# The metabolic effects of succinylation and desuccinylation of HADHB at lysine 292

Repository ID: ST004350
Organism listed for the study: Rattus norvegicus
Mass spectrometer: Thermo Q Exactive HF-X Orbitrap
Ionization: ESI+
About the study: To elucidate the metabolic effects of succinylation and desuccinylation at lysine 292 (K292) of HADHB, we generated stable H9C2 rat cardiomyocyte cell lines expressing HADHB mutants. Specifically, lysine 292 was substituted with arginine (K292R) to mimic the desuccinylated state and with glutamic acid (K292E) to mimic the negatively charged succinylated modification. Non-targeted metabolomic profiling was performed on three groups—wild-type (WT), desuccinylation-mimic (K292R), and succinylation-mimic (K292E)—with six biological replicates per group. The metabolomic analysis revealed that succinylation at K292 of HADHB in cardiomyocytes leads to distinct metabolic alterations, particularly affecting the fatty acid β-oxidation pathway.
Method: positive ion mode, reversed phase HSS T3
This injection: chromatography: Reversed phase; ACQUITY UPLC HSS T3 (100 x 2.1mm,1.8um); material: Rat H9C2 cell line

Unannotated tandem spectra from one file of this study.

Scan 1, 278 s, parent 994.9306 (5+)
strong (>30%): 342.1608 444.2299 543.2928 608.3228 701.3547 707.1124 727.3591 731.3768 745.3980 756.6213 786.4056 858.4536 899.4492 968.5176 1068.5133 1104.5319 1107.5328 1285.6274 1368.6714 1369.1063 1695.9303 1964.5922

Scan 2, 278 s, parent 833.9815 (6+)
strong (>30%): 342.1512 358.1721 373.1877 426.2125 444.2272 520.2477 543.2962 601.3044 608.3088 646.3156 700.3598 707.3607 745.3774 747.3705 755.8856 756.1310 756.3746 796.3683 797.3822 858.4626 924.4265 1286.6375

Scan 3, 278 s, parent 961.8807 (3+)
strong (>30%): 201.1220 214.1544 215.1403 216.0988 221.1015 225.1007 226.1193 227.1008 231.1250 235.1178 237.1355 240.1351 249.0990 273.1181 274.1238 301.0386 426.2125 731.8654 830.7640 1052.9744 1168.0708 1194.5695

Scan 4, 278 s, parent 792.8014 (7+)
strong (>30%): 426.2125 444.2319 520.2493 528.2771 543.2928 601.2973 608.3067 608.8224 673.3313 679.2977 700.3587 724.3779 745.3761 756.3755 796.3954 813.4070 858.4536 882.4354 941.4651 968.4851 1220.5140 1287.6090

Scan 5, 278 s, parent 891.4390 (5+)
strong (>30%): 324.1456 441.2299 608.3068 717.5618 796.3955 872.4469 899.4781 955.9573 1030.8447 1163.5415 1176.5594 1223.2194

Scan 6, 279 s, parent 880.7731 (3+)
strong (>30%): 186.0864 186.1243 195.0882 197.1277 201.1244 207.1262 209.1420 221.1056 225.0979 231.1248 235.1211 237.1364 240.1344 249.0981 254.1503 260.1427 274.1249 285.1309 324.1454 342.1511 373.1869 444.2267

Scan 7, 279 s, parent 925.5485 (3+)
strong (>30%): 195.1118 197.1285 199.1072 201.1251 226.1181 226.1558 227.1035 231.1250 235.1178 240.1353 301.0498 2314.3306
medium (5-30%): 201.0853 209.1406 237.1355 240.0991 241.0806 254.1505 258.1064 284.1241 311.1728 323.1704

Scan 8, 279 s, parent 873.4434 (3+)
strong (>30%): 183.1491 184.0732 186.1250 201.1251 205.0993 209.1406 213.0886 226.1193 226.1558 227.1044 235.1178 237.1354 240.1351 242.1490 244.0901 282.1805 301.0442 852.4638 1085.5879 1086.0872 1086.6254 1087.1254

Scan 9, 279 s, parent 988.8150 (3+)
strong (>30%): 209.1374 213.0886 221.1015 222.1606 225.1007 226.1193 226.1558 226.7155 227.1008 231.1213 235.1178 237.1355 240.1351 249.0990 254.1505 270.1100 273.1229 283.1396 301.0330 324.1456 524.2724 1286.6671

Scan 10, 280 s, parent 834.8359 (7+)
strong (>30%): 426.2118 444.2273 520.2458 535.2158 543.2985 550.2948 608.3091 608.8233 646.2998 700.3620 707.3519 731.3763 745.3812 747.3654 756.1408 756.3787 796.3651 797.3817 813.4098 858.4608 1220.5693 1286.6206

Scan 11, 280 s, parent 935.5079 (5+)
strong (>30%): 324.1456 342.1540 358.1725 372.1934 373.1898 426.2125 444.2290 543.2928 608.3067 646.3192 731.3768 745.3762 755.8845 756.3755 813.3822 823.3848 858.4536 984.4696 1091.5641 1101.5822 1256.6339 1259.6041

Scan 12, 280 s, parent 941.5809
strong (>30%): 412.1916 426.2126 500.2829 521.2444 535.2272 550.2928 556.2722 608.3068 613.2816 679.2977 684.3240 686.3271 713.3503 787.3771 797.3615 813.3823 823.3848 854.4177 874.3588 914.4610 934.4344
